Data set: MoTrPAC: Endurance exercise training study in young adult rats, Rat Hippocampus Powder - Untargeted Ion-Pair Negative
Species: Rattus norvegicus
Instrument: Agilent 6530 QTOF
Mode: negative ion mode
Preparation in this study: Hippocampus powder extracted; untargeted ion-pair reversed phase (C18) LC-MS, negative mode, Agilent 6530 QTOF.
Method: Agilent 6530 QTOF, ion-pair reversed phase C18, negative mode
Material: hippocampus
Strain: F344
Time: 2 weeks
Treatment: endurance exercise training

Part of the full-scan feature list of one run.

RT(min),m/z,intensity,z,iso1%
1.03,1040.916,1.7e4,-,-
1.03,1122.916,1.1e4,-,-
1.03,463.009,8.6e3,-,-
1.03,480.982,4.2e3,-,-
1.08,479.013,1.1e4,-,-
1.08,576.997,5.3e3,-,-
1.08,870.946,4.2e3,-,-
1.09,494.989,6.9e3,-,-
1.11,712.948,1.2e5,1,18
1.11,614.966,1.1e5,1,16
1.11,696.974,1.1e5,1,19
1.11,810.932,9.2e4,1,22
1.11,974.947,6.3e4,1,27
1.11,990.922,6.0e4,1,31
1.11,419.000,5.6e4,1,13
1.11,434.975,5.2e4,1,14
1.11,532.957,5.0e4,1,15
1.11,1088.905,4.1e4,1,38
1.11,501.008,4.1e4,1,15
1.11,958.972,3.9e4,1,31
1.11,321.017,3.8e4,1,12
1.11,1170.913,3.4e4,1,46
1.11,336.992,3.3e4,1,11
1.11,924.889,2.5e4,1,27
1.11,646.915,2.2e4,1,18
1.11,1138.961,1.9e4,1,44
1.11,239.009,1.8e4,-,-
1.11,450.950,1.8e4,1,16
1.11,1022.873,1.7e4,1,34
1.11,352.966,1.6e4,-,-
1.11,223.034,1.3e4,-,-
1.11,59.018,1.2e4,-,-
1.11,1122.984,9.7e3,-,-
1.11,1025.004,9.0e3,1,33
1.11,842.882,9.0e3,1,26
1.11,912.914,8.9e3,1,27
1.11,896.939,8.7e3,1,23
1.11,978.946,7.6e3,-,-
1.11,1120.858,7.3e3,-,-
1.11,732.922,7.2e3,1,21
1.11,1024.930,7.0e3,-,-
1.11,1081.921,6.8e3,1,54
1.11,1010.897,6.7e3,1,40
1.11,830.906,6.1e3,-,-
1.11,584.019,6.0e3,-,-
1.11,847.014,5.8e3,-,-
1.11,1122.855,5.8e3,-,-
1.11,1080.922,5.5e3,-,-
1.11,1121.917,5.3e3,-,-
1.11,940.865,5.2e3,-,-
1.11,1178.904,4.9e3,-,-
1.11,1147.939,4.7e3,1,71
1.11,1195.939,4.6e3,1,105
1.11,1129.911,4.3e3,-,-
1.11,846.017,4.1e3,-,-
1.13,794.957,1.1e5,1,19
1.13,141.026,1.0e5,1,5
1.13,598.991,8.0e4,1,19
1.13,892.939,7.8e4,1,25
1.13,630.941,7.6e4,1,18
1.13,778.982,7.5e4,1,21
1.13,876.964,7.0e4,1,23
1.13,728.923,6.5e4,1,18
1.13,516.983,6.1e4,1,18
1.13,908.914,6.0e4,1,25
1.13,680.998,5.6e4,1,21
1.13,1072.930,4.7e4,1,36
1.13,826.906,4.4e4,1,21
1.13,1006.897,4.1e4,1,28
1.13,860.989,3.8e4,1,23
1.13,1056.954,3.7e4,1,35
1.13,157.001,3.7e4,-,-
1.13,1154.938,3.0e4,1,42
1.13,403.025,2.9e4,1,13
1.13,1186.889,2.7e4,1,45
1.13,1104.880,2.3e4,1,34
1.13,1040.979,2.0e4,1,39
1.13,548.932,1.7e4,1,18
1.13,744.898,1.6e4,1,21
1.13,814.929,9.8e3,1,26
1.13,994.920,9.3e3,1,29
1.13,798.956,8.8e3,1,23
1.13,1092.905,8.8e3,1,30
1.13,716.947,8.4e3,-,-
1.13,1130.910,8.0e3,1,56
1.13,1174.914,7.9e3,-,-
1.13,1114.934,6.9e3,1,62
1.13,1157.940,6.5e3,1,78
1.13,1108.880,6.2e3,-,-
1.13,1105.940,5.8e3,-,-
1.13,1113.936,5.2e3,-,-
1.13,928.888,5.1e3,-,-
1.13,618.965,5.0e3,-,-
1.13,1016.948,4.9e3,-,-
1.13,1172.415,4.9e3,1,83
1.13,700.973,4.8e3,-,-
1.13,1162.925,4.7e3,-,-
1.13,1031.928,4.4e3,2,70
1.13,1015.951,4.4e3,-,-
1.13,1023.933,4.3e3,-,-
1.13,1039.913,4.2e3,-,-
1.13,1074.435,4.1e3,-,-
1.14,305.042,1.6e4,1,12
1.14,943.999,5.2e3,-,-
1.23,145.062,3.6e4,-,-
1.23,402.165,1.9e4,1,15
1.23,214.049,1.4e4,-,-
1.23,471.152,7.0e3,-,-
1.23,659.267,4.8e3,-,-
1.24,381.110,5.1e4,1,14
1.24,721.180,9.7e3,-,-
1.26,756.154,3.8e4,-,-
1.26,499.052,3.8e4,-,-
1.26,631.139,3.7e4,-,-
1.26,874.096,3.4e4,-,-
1.26,749.081,3.3e4,1,21
1.26,881.167,3.3e4,-,-
1.26,1006.183,2.8e4,-,-
1.26,1131.197,2.8e4,-,-
1.26,624.067,2.7e4,1,18
1.26,506.124,1.8e4,-,-
1.26,839.123,1.4e4,-,-
1.26,589.093,1.3e4,1,20
1.26,714.107,1.0e4,-,-
1.26,883.167,9.8e3,1,25
1.26,971.209,9.5e3,-,-
1.26,1008.180,9.3e3,-,-
1.26,758.153,8.6e3,-,-
1.26,1096.224,8.4e3,1,45
1.26,501.049,7.7e3,-,-
1.26,633.136,7.2e3,-,-
1.26,79.958,7.1e3,-,-
1.26,841.121,4.4e3,-,-
1.28,249.022,7.7e4,1,8
1.28,630.121,3.6e4,-,-
1.28,755.136,2.7e4,-,-
1.28,880.151,2.6e4,-,-
1.28,887.220,2.4e4,-,-
1.28,886.205,2.3e4,-,-
1.28,762.207,1.7e4,-,-
1.28,1018.290,9.7e3,-,-
1.28,720.161,8.2e3,-,-
1.28,374.037,4.5e3,-,-
1.29,636.176,3.6e4,-,-
1.29,505.107,3.6e4,-,-
1.29,892.260,2.5e4,1,54
1.29,637.191,1.9e4,-,-
1.29,761.191,1.7e4,-,-
1.29,643.248,1.4e4,1,27
1.29,768.261,1.3e4,-,-
1.29,380.092,1.1e4,-,-
1.29,1154.397,9.8e3,-,-
1.29,1148.343,8.5e3,-,-
1.29,1023.330,7.9e3,-,-
1.29,339.063,5.2e3,-,-
1.29,726.217,4.4e3,-,-
1.29,595.149,4.2e3,-,-
1.31,124.008,7.6e4,1,4
1.31,511.161,2.8e4,1,19
1.31,773.300,2.4e4,1,30
1.31,904.368,1.9e4,-,-
1.31,905.384,1.8e4,1,35
1.31,898.314,1.7e4,1,46
1.31,1160.452,1.5e4,1,57
1.31,767.245,1.4e4,-,-
1.31,642.230,9.2e3,-,-
1.31,1035.438,8.1e3,1,42
1.31,1029.382,5.8e3,1,63
1.33,779.355,1.4e5,1,30
1.33,1172.562,6.4e4,1,53
1.33,648.286,3.2e4,1,36
1.33,386.147,2.6e4,-,-
1.33,1178.617,2.3e4,1,56
1.33,785.409,2.2e4,1,31
1.33,392.201,2.0e4,1,16
1.33,517.216,1.9e4,-,-
1.33,1166.507,1.3e4,1,55
1.33,910.423,1.3e4,1,53
1.33,255.077,1.2e4,-,-
1.33,387.164,1.1e4,-,-
1.33,261.132,1.0e4,-,-
1.33,1041.494,5.9e3,1,41
1.33,1047.548,5.6e3,1,41
1.34,654.340,2.3e4,1,27
1.34,130.063,1.6e4,1,5
1.34,523.270,1.2e4,1,23
1.34,88.041,1.1e4,-,-
1.34,916.479,7.9e3,1,37
1.36,851.401,1.0e4,1,34
1.36,595.317,7.5e3,-,-
1.36,857.456,6.0e3,1,43
1.39,313.128,5.1e3,-,-
1.39,575.266,4.5e3,-,-
1.41,726.236,6.2e3,-,-
1.41,637.213,5.3e3,-,-
1.43,464.097,1.8e4,1,13
1.43,140.012,1.1e4,-,-
1.43,736.185,8.8e3,1,29
1.43,323.078,8.1e3,-,-
1.43,595.167,7.6e3,1,18
